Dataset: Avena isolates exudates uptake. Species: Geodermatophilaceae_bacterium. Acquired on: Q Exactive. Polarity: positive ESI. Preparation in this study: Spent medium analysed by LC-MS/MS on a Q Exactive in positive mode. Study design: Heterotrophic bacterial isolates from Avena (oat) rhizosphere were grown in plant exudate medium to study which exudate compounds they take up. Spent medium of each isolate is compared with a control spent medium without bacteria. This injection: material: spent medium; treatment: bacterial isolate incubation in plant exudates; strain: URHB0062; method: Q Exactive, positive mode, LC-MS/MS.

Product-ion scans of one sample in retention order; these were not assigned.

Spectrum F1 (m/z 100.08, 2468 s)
59.0615=100 100.0765=86 83.0865=36 55.0554=14 60.0455=3

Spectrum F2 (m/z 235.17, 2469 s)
128.9540=100 235.1697=84 144.9936=11 179.1075=5

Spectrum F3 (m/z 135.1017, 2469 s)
108.1792=100 120.0597=82 79.6410=76 91.3494=76 90.3149=73

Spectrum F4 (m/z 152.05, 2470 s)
152.0477=100 59.0741=21 58.0662=14 89.0603=1

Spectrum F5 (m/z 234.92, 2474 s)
128.9539=100 144.9936=22 179.1072=6 112.0736=3 186.8530=3

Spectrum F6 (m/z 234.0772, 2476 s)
128.9539=100 144.9935=41 234.0773=20 57.9082=5 57.0571=4

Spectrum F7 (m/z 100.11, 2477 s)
59.0615=100 83.0864=17 55.0553=10 100.1129=6 60.0455=6

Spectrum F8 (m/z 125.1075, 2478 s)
125.1078=100 111.0214=30 98.0951=3 109.0763=3 90.9886=3

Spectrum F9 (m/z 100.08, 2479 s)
59.0615=100 100.0765=69 83.0865=25 55.0554=11 60.0455=6

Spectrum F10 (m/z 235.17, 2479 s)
235.1697=100 128.9540=79 144.9933=13 179.1070=5 113.1321=4 144.1467=4 88.0224=3

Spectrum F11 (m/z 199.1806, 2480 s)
74.0974=100 199.1815=74 100.0765=33 111.1176=20 69.0709=18

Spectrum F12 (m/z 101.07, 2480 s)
59.0615=100 83.0864=7 60.0455=7 101.0718=5 55.0554=4

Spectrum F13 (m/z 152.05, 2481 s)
152.0478=100 59.0740=25 58.0662=20 66.0508=2 89.0603=2 93.0121=2

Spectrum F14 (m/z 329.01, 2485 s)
98.9850=100 174.9925=38 176.9900=15 252.9970=5 212.8163=4 147.0020=3

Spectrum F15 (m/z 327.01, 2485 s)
98.9849=100 174.9927=53 251.0005=19 247.2234=4 107.9666=4 119.8404=4 153.9077=3 74.0854=3

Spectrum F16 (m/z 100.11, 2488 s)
59.0615=100 83.0865=13 55.0553=6 60.0454=5 100.1130=5

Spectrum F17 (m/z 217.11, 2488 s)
217.1071=100 155.0706=51 173.0818=45 111.0447=12 89.0609=6 172.0434=5

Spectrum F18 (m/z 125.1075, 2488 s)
125.1079=100 111.0211=21 91.8913=2 95.8590=2

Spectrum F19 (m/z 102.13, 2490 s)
59.0615=100 102.1285=89 74.0975=11 60.0648=6 60.0454=5 74.0611=5 58.0663=4

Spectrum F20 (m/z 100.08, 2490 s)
59.0615=100 100.0765=50 83.0864=17 55.0553=7 60.0455=6

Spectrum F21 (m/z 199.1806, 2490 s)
74.0974=100 199.1813=77 100.0765=31 111.1174=23 69.0708=19 175.9863=4

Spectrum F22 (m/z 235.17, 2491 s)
235.1695=100 128.9541=64 144.9932=17 112.0736=4 155.8839=4

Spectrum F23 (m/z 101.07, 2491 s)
59.0615=100 60.0455=5 101.0718=4 83.0864=4

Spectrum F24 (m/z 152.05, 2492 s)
152.0478=100 59.0741=22 58.0663=18 94.5918=3 113.4999=2 66.4164=2 72.2294=2 87.5928=2 86.8444=2 72.8012=2

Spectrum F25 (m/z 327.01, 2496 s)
98.9849=100 174.9926=41 251.0007=18 236.1245=4

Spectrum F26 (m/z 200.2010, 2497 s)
200.2014=100 74.0974=99 100.0764=39 111.1175=17 69.0708=16 75.1007=5 177.1350=4 114.0548=4 129.1539=3 72.0454=3

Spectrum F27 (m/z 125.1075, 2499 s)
125.1079=100 111.0212=11 69.0455=2 107.0614=2 64.9176=1

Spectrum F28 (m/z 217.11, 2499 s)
217.1065=100 155.0706=47 173.0816=43 111.0449=35 98.9849=8 150.1942=6 214.0135=6

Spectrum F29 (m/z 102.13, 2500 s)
59.0615=100 102.1285=79 74.0974=11 60.0454=6 60.0649=6 74.0610=5 58.0662=3

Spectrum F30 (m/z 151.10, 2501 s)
59.0740=100 89.0605=90 58.0662=45 99.9340=23 80.0883=18

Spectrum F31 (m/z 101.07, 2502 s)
59.0614=100 101.0718=6 60.0454=5

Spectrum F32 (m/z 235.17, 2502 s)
235.1699=100 128.9538=37 144.9936=19 179.1078=6 57.0709=4 212.8275=4 143.9442=4 51.0143=4

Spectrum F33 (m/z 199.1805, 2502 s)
74.0974=100 199.1813=74 100.0765=36 69.0708=23 111.1176=20

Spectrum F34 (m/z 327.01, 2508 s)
98.9849=100 174.9923=47 251.0002=15 95.9473=3

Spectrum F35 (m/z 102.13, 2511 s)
59.0615=100 102.1285=56 74.0974=9 60.0647=6 60.0455=5 74.0610=4

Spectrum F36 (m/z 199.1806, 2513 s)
74.0974=100 199.1815=57 100.0765=30 111.1176=24 69.0709=20

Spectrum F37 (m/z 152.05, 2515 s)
152.0476=100 59.0740=21 58.0662=11 59.9691=5 50.9092=4

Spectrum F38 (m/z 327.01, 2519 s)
98.9850=100 174.9928=38 251.0010=17 158.1093=3

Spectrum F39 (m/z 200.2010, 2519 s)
74.0974=100 200.2013=100 111.1174=19 100.0763=19 69.0708=18 75.1008=4 190.2332=3

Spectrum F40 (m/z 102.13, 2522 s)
59.0615=100 102.1285=57 74.0975=8 60.0648=7 60.0455=4 74.0610=4

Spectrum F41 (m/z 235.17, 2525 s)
235.1699=100 144.9934=27 107.0580=5 146.9897=5 112.0743=5

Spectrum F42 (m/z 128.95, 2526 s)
62.9829=100 54.8925=13 63.9669=11

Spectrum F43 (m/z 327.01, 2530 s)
98.9850=100 174.9929=40 251.0004=16 108.9298=3

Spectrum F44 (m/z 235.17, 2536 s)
235.1695=100 144.9935=21 112.0741=5 220.0685=4 81.0042=4 83.9844=3

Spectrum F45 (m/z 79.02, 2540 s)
79.0221=100 63.9988=79 61.0117=25 55.4716=2 62.0197=2

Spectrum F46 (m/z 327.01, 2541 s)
98.9850=100 174.9924=37 251.0010=22 163.8029=4 103.0127=3

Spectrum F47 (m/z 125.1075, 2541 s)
125.1078=100 111.0213=27 69.0457=3 98.8627=2 71.9635=2

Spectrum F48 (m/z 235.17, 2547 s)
235.1701=100 144.9933=19 112.0737=7 179.1080=5 156.0971=4 218.2467=4 125.9576=4 56.9195=3

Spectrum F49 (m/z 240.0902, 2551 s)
240.0910=100 73.0293=40 168.0693=19 130.1290=4 139.0263=4 69.9405=4 177.1648=4 96.8557=4

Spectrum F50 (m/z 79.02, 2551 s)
79.0221=100 63.9988=88 61.0118=24

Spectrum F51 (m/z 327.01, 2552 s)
98.9849=100 174.9928=47 251.0007=9 158.1790=4 104.9394=3

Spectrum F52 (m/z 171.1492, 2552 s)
171.1496=100 89.0717=61 72.0453=31 83.0864=5

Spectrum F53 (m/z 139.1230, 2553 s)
139.1232=100 83.0864=32 98.9852=10 116.9861=9 98.9764=9 89.9307=6

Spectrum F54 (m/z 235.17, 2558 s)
235.1699=100 144.9937=23 113.0936=5 177.8122=4 112.0731=4 92.8796=4 89.9402=4

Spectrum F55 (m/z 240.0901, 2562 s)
240.0906=100 73.0295=44 168.0694=16 89.0604=5 105.0953=4 72.0291=3

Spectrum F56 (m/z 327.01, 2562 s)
98.9850=100 174.9926=48 250.9999=13

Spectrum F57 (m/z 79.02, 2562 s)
79.0222=100 63.9988=77 61.0117=21 62.0196=3 62.9911=3

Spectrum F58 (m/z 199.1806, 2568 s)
74.0974=100 199.1811=72 100.0764=31 111.1175=24 69.0707=17

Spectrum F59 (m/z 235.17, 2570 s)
235.1694=100 144.9935=22 192.1809=4 201.0791=4 112.0564=4

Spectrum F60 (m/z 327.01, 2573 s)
98.9849=100 174.9926=43 251.0015=13 172.1083=4 327.0084=4 226.1062=4 170.2175=3

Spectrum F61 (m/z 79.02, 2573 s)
79.0221=100 63.9988=74 61.0117=21 62.0194=7

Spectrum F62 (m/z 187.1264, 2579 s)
187.1269=100 88.0224=99 83.0863=16 142.0695=3

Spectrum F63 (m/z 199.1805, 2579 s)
74.0974=100 199.1815=73 100.0764=34 111.1175=23 69.0709=22
